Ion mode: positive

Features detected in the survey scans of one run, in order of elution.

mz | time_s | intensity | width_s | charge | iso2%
509.299 | 815 | 2.5e1 | 5 | - | -
145.961 | 815 | 1.7e1 | 4 | - | -
182.969 | 816 | 3.8e1 | 11 | - | -
578.213 | 816 | 2.1e1 | 5 | - | -
114.017 | 816 | 9.8e0 | 3 | - | -
186.983 | 816 | 3.3e1 | 5 | - | -
506.278 | 816 | 2.1e1 | 6 | - | -
965.540 | 817 | 3.9e1 | 7 | - | -
290.617 | 817 | 3.6e1 | 3 | 2 | -
263.243 | 817 | 3.2e1 | 9 | - | -
537.198 | 817 | 3.1e1 | 8 | - | -
541.204 | 818 | 4.2e1 | 5 | - | -
111.525 | 818 | 5.9e1 | 59 | - | -
270.104 | 818 | 4.9e1 | 9 | - | -
509.310 | 818 | 1.9e1 | 6 | - | -
965.554 | 819 | 3.6e1 | 5 | - | -
536.211 | 819 | 1.9e1 | 4 | - | -
145.966 | 819 | 1.9e1 | 4 | - | -
493.187 | 819 | 1.3e1 | 4 | - | -
223.994 | 820 | 2.6e1 | 5 | - | -
101.075 | 820 | 2.1e1 | 4 | - | -
584.486 | 820 | 1.2e1 | 4 | - | -
335.147 | 820 | 9.1e0 | 6 | - | -
277.225 | 821 | 3.1e1 | 8 | - | -
110.021 | 821 | 2.3e1 | 23 | - | -
313.920 | 821 | 9.2e0 | 4 | - | -
141.961 | 821 | 2.6e1 | 7 | - | -
641.125 | 821 | 1.1e1 | 8 | - | -
435.257 | 822 | 2.4e1 | 10 | - | -
484.282 | 822 | 1.4e1 | 5 | - | -
421.362 | 822 | 1.0e1 | 4 | - | -
419.269 | 822 | 1.0e1 | 5 | - | -
556.439 | 823 | 1.4e1 | 8 | - | -
284.922 | 823 | 1.1e1 | 3 | - | -
608.291 | 823 | 1.0e1 | 4 | - | -
614.478 | 823 | 1.0e1 | 6 | - | -
536.190 | 823 | 1.0e1 | 4 | - | -
165.994 | 823 | 8.7e0 | 4 | - | -
336.336 | 824 | 5.7e1 | 6 | - | -
512.422 | 824 | 1.9e1 | 3 | - | -
